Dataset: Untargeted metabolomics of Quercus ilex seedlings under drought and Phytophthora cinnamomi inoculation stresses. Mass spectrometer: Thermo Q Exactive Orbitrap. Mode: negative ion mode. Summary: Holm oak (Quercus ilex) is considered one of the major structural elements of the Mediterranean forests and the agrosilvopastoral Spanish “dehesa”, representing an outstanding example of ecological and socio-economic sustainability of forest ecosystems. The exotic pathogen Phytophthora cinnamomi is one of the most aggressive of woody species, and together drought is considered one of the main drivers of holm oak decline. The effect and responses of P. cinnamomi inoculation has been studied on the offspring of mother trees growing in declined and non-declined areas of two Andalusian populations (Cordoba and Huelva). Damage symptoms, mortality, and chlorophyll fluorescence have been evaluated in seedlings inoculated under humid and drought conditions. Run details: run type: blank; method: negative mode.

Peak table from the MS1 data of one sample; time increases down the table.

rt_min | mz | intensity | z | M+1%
14.05 | 75.009 | 7.6e5 | - | -
14.05 | 242.893 | 2.2e5 | - | -
14.05 | 336.877 | 2.0e5 | - | -
14.05 | 194.955 | 1.5e5 | - | -
14.06 | 112.990 | 2.3e6 | - | -
14.06 | 113.554 | 5.0e5 | - | -
14.06 | 238.901 | 1.5e5 | - | -
14.06 | 98.974 | 1.2e6 | - | -
14.06 | 112.421 | 5.9e5 | - | -
14.07 | 97.423 | 2.0e5 | - | -
14.07 | 113.556 | 5.8e5 | - | -
14.11 | 89.024 | 1.2e6 | - | -
14.11 | 96.966 | 6.6e5 | - | -
14.12 | 98.974 | 1.0e6 | - | -
14.12 | 112.419 | 4.6e5 | - | -
14.12 | 113.554 | 5.5e5 | - | -
14.12 | 96.519 | 1.7e5 | - | -
14.13 | 132.868 | 2.2e6 | - | -
14.13 | 87.009 | 8.0e5 | - | -
14.13 | 98.974 | 1.1e6 | - | -
14.14 | 112.422 | 4.0e5 | - | -
14.16 | 89.024 | 1.1e6 | - | -
14.16 | 97.422 | 2.1e5 | - | -
14.18 | 113.556 | 4.1e5 | - | -
14.19 | 132.868 | 1.8e6 | - | -
14.19 | 75.009 | 7.0e5 | - | -
14.20 | 112.989 | 1.9e6 | - | -
14.20 | 97.422 | 2.4e5 | - | -
14.22 | 113.554 | 7.4e5 | - | -
14.22 | 112.420 | 7.3e5 | - | -
14.22 | 96.520 | 2.3e5 | - | -
14.22 | 75.009 | 7.2e5 | - | -
14.23 | 98.974 | 1.0e6 | - | -
14.23 | 242.893 | 1.7e5 | - | -
14.26 | 112.418 | 4.0e5 | - | -
14.28 | 194.955 | 1.6e5 | - | -
14.28 | 98.974 | 1.1e6 | - | -
14.29 | 89.024 | 1.2e6 | - | -
14.30 | 113.024 | 4.3e5 | - | -
14.32 | 113.555 | 5.5e5 | - | -
14.33 | 87.009 | 8.1e5 | - | -
14.36 | 75.009 | 6.8e5 | - | -
14.36 | 98.974 | 1.0e6 | - | -
14.40 | 142.975 | 2.7e6 | - | -
14.41 | 75.009 | 6.5e5 | - | -
14.41 | 112.959 | 1.5e5 | - | -
14.41 | 89.024 | 1.1e6 | - | -
14.42 | 197.808 | 1.7e5 | - | -
14.43 | 112.419 | 5.3e5 | - | -
14.44 | 113.556 | 4.9e5 | - | -
14.44 | 112.420 | 6.7e5 | - | -
14.46 | 142.975 | 3.1e6 | - | -
14.48 | 112.423 | 1.7e5 | - | -
14.51 | 142.975 | 3.1e6 | - | -
14.51 | 89.024 | 1.2e6 | - | -
14.51 | 113.555 | 8.0e5 | - | -
14.51 | 112.420 | 7.9e5 | - | -
14.51 | 96.966 | 6.3e5 | - | -
14.51 | 96.520 | 2.2e5 | - | -
14.51 | 97.422 | 2.2e5 | - | -
14.54 | 96.966 | 6.6e5 | - | -
14.55 | 113.554 | 6.6e5 | - | -
14.55 | 112.421 | 6.5e5 | - | -
14.59 | 112.946 | 2.6e5 | - | -
14.59 | 142.975 | 2.9e6 | - | -
14.60 | 113.555 | 6.7e5 | - | -
14.62 | 96.972 | 1.4e6 | - | -
14.62 | 89.024 | 1.1e6 | - | -
14.62 | 75.009 | 7.1e5 | - | -
14.64 | 113.024 | 4.3e5 | - | -
14.64 | 113.553 | 3.9e5 | - | -
14.64 | 113.011 | 1.7e5 | - | -
14.66 | 98.974 | 9.1e5 | - | -
14.67 | 75.009 | 6.7e5 | - | -
14.70 | 142.975 | 3.1e6 | - | -
14.70 | 112.419 | 6.6e5 | - | -
14.70 | 89.024 | 1.2e6 | - | -
14.71 | 113.554 | 5.0e5 | - | -
14.72 | 98.974 | 8.7e5 | - | -
14.72 | 113.555 | 7.0e5 | - | -
14.72 | 112.421 | 6.9e5 | - | -
14.72 | 97.422 | 2.1e5 | - | -
14.72 | 96.520 | 2.1e5 | - | -
14.73 | 87.009 | 7.6e5 | - | -
14.73 | 113.557 | 3.3e5 | - | -
14.75 | 98.974 | 9.2e5 | - | -
14.75 | 112.422 | 3.0e5 | - | -
14.75 | 142.975 | 3.0e6 | - | -
14.76 | 112.946 | 2.3e5 | - | -
14.77 | 113.024 | 3.8e5 | - | -
14.78 | 97.421 | 1.5e5 | - | -
14.82 | 98.974 | 8.8e5 | - | -
14.82 | 112.421 | 4.2e5 | - | -
14.85 | 98.974 | 8.6e5 | - | -
14.85 | 113.555 | 5.1e5 | - | -
14.85 | 112.419 | 4.6e5 | - | -
14.86 | 75.009 | 6.9e5 | - | -
14.86 | 112.421 | 4.8e5 | - | -
14.88 | 89.024 | 1.1e6 | - | -
14.93 | 113.555 | 5.9e5 | - | -
14.93 | 89.024 | 1.2e6 | - | -
14.94 | 113.556 | 6.4e5 | - | -
14.95 | 112.420 | 6.6e5 | - | -
14.96 | 142.975 | 3.0e6 | - | -
14.96 | 89.024 | 1.2e6 | - | -
14.96 | 87.009 | 8.4e5 | - | -
14.97 | 112.946 | 2.6e5 | - | -
